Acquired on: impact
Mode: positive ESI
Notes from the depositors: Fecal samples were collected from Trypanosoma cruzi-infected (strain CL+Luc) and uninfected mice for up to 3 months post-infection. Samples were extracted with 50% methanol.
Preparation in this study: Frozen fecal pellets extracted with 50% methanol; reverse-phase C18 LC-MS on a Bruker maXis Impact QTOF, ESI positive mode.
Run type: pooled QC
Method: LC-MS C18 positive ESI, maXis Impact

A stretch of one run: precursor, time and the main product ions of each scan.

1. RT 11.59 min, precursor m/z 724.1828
722.4854 / 20.3 | 721.8364 / 42.4 | 721.4984 / 79.8 | 721.1638 / 100.0 | 720.8273 / 74.6 | 706.8218 / 31.3 | 706.4876 / 62.1 | 706.1544 / 50.9 | 679.4611 / 28.4 | 621.4210 / 28.4 | 563.3800 / 25.5 | 505.3375 / 26.1 | 496.3351 / 26.8 | 467.3116 / 36.6 | 447.2962 / 33.9 | 438.2932 / 36.4 | 409.2696 / 32.5 | 389.2530 / 28.9 | 233.1778 / 20.3 | 175.1372 / 26.6 | 117.0961 / 19.7 | 87.0498 / 21.4

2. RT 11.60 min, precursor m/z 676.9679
676.9616 / 100.0 | 675.4501 / 66.1 | 674.9487 / 37.0 | 674.7101 / 38.6 | 642.4272 / 41.0 | 641.4305 / 37.9 | 583.3923 / 43.6 | 562.3762 / 38.9 | 555.3695 / 41.7 | 526.8429 / 37.0 | 525.3526 / 41.9 | 518.3457 / 37.4 | 504.3276 / 36.7 | 497.3228 / 42.1 | 467.3048 / 51.6 | 447.2921 / 39.3 | 438.2889 / 40.5 | 431.2827 / 37.9 | 410.2633 / 35.8 | 157.1252 / 38.9 | 117.0969 / 61.6 | 87.0498 / 36.5

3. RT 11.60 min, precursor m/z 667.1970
667.1975 / 100.0 | 664.1983 / 5.9 | 663.6943 / 12.0 | 621.4148 / 6.6 | 612.9174 / 6.2 | 612.4232 / 6.6 | 591.3896 / 7.5 | 584.3990 / 6.0 | 583.3940 / 6.7 | 562.3699 / 8.9 | 554.8759 / 6.9 | 554.3776 / 11.1 | 525.3511 / 12.3 | 497.3276 / 7.0 | 496.3327 / 9.8 | 475.3087 / 13.2 | 467.3116 / 8.4 | 447.2947 / 7.5 | 446.2850 / 8.4 | 438.2928 / 10.6 | 226.9556 / 8.1 | 117.0956 / 10.1

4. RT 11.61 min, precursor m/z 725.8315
725.8322 / 100.0 | 706.8194 / 5.5 | 706.4857 / 8.6 | 706.1519 / 8.7 | 679.4578 / 5.2 | 621.4155 / 5.9 | 563.3758 / 5.4 | 554.3748 / 4.5 | 525.3505 / 6.2 | 505.3341 / 6.2 | 496.8340 / 4.4 | 496.3311 / 7.7 | 467.8134 / 5.4 | 467.3086 / 9.2 | 447.2913 / 6.9 | 438.2881 / 9.3 | 409.2679 / 9.8 | 389.2522 / 5.6 | 380.2483 / 5.4 | 186.1278 / 4.3 | 175.1362 / 3.7 | 117.0949 / 4.6

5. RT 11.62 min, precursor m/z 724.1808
721.8303 / 37.5 | 721.4949 / 75.5 | 721.1618 / 100.0 | 720.8224 / 79.2 | 706.4827 / 75.7 | 706.1553 / 60.0 | 679.4601 / 65.1 | 621.4153 / 58.8 | 563.3735 / 46.7 | 554.3712 / 39.4 | 525.3513 / 58.8 | 505.3330 / 66.9 | 496.8329 / 42.4 | 496.3294 / 60.8 | 467.3085 / 70.5 | 447.2914 / 71.3 | 438.7906 / 37.5 | 438.2903 / 69.1 | 409.2688 / 62.1 | 389.2516 / 60.8 | 175.1369 / 43.8 | 117.0956 / 59.1

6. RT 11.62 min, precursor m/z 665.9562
665.9565 / 100.0 | 663.6922 / 41.7 | 663.4414 / 47.8 | 621.4116 / 38.9 | 612.4048 / 31.8 | 591.3898 / 26.9 | 583.8943 / 28.3 | 554.3715 / 40.6 | 525.8538 / 26.0 | 525.3537 / 60.0 | 519.3332 / 28.2 | 504.3243 / 26.3 | 497.3265 / 32.4 | 496.3293 / 44.2 | 467.3087 / 37.8 | 447.2881 / 25.4 | 438.2919 / 30.7 | 417.2657 / 51.5 | 409.2680 / 30.5 | 380.2478 / 30.5 | 226.9522 / 60.6 | 117.0959 / 43.6

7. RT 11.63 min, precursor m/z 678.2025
678.2026 / 100.0 | 676.4470 / 4.6 | 675.9565 / 5.4 | 621.4174 / 4.6 | 620.4081 / 4.4 | 613.9048 / 5.3 | 584.3858 / 5.9 | 525.3473 / 6.0 | 519.3400 / 5.3 | 497.3235 / 6.0 | 496.8277 / 4.8 | 496.3302 / 7.0 | 439.2805 / 9.1 | 438.2878 / 4.6 | 417.2665 / 6.5 | 410.2552 / 6.3 | 409.2646 / 4.4 | 389.2499 / 5.7 | 381.2397 / 4.6 | 380.2473 / 5.4 | 313.2024 / 5.3 | 175.1368 / 5.1

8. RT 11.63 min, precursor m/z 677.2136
677.2147 / 100.0 | 675.4448 / 31.7 | 665.4342 / 20.0 | 583.8970 / 21.0 | 583.3967 / 31.0 | 563.3723 / 25.6 | 525.3516 / 29.4 | 505.3298 / 18.3 | 497.3129 / 19.2 | 496.3263 / 19.3 | 489.3189 / 33.2 | 467.3071 / 23.8 | 460.2992 / 27.1 | 447.2851 / 21.9 | 439.2860 / 21.5 | 438.2901 / 24.2 | 431.2790 / 19.0 | 409.2664 / 25.0 | 359.2188 / 21.1 | 177.1181 / 20.8 | 175.1361 / 21.3 | 117.0940 / 19.7

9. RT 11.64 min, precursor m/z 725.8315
725.8320 / 100.0 | 706.4875 / 5.4 | 706.1517 / 4.4 | 679.4596 / 6.3 | 621.4170 / 4.7 | 563.3740 / 5.6 | 554.3725 / 3.6 | 525.3501 / 5.0 | 505.3351 / 6.4 | 496.8334 / 3.4 | 496.3318 / 6.8 | 467.8115 / 3.9 | 467.3120 / 8.9 | 447.2945 / 8.1 | 438.7921 / 4.6 | 438.2908 / 7.7 | 409.7724 / 3.6 | 409.2692 / 5.9 | 389.2521 / 5.8 | 380.2481 / 5.7 | 175.1374 / 3.5 | 117.0959 / 6.1

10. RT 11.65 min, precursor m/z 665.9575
665.9581 / 100.0 | 663.6978 / 27.2 | 663.4481 / 37.9 | 583.3937 / 25.7 | 562.3727 / 25.7 | 554.3777 / 42.8 | 525.3520 / 30.7 | 504.3255 / 36.2 | 496.3320 / 48.9 | 468.3082 / 24.6 | 467.3144 / 26.0 | 460.2993 / 24.9 | 453.2935 / 24.4 | 438.2894 / 51.4 | 409.2711 / 28.2 | 389.2514 / 29.4 | 380.2485 / 33.4 | 226.9541 / 58.1 | 175.1390 / 25.7 | 158.9696 / 34.4 | 133.0911 / 24.3 | 117.0956 / 28.7

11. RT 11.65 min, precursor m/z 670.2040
670.2047 / 54.2 | 668.4493 / 5.2 | 668.2054 / 8.3 | 667.9510 / 21.1 | 667.6973 / 47.5 | 667.4477 / 79.6 | 667.1970 / 100.0 | 666.9447 / 56.8 | 666.7080 / 12.7 | 666.4539 / 3.2 | 656.1906 / 3.4 | 655.9417 / 4.0 | 583.3926 / 3.8 | 554.3770 / 4.8 | 525.3450 / 3.7 | 505.3347 / 3.4 | 504.3232 / 3.5 | 467.3123 / 4.5 | 438.2913 / 4.2 | 226.9537 / 5.0 | 158.9674 / 4.0 | 157.1273 / 3.9

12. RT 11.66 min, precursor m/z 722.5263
720.8242 / 34.8 | 679.4583 / 67.0 | 621.4193 / 61.2 | 563.3767 / 57.4 | 554.3718 / 51.4 | 525.8538 / 33.2 | 525.3510 / 60.1 | 505.3335 / 63.6 | 496.8323 / 32.6 | 496.3312 / 78.3 | 467.8120 / 39.4 | 467.3096 / 88.2 | 447.2938 / 73.2 | 438.7932 / 42.2 | 438.2899 / 88.2 | 409.7718 / 36.5 | 409.2703 / 100.0 | 389.2521 / 61.4 | 380.2481 / 73.5 | 186.1281 / 37.2 | 175.1375 / 41.6 | 117.0958 / 55.8
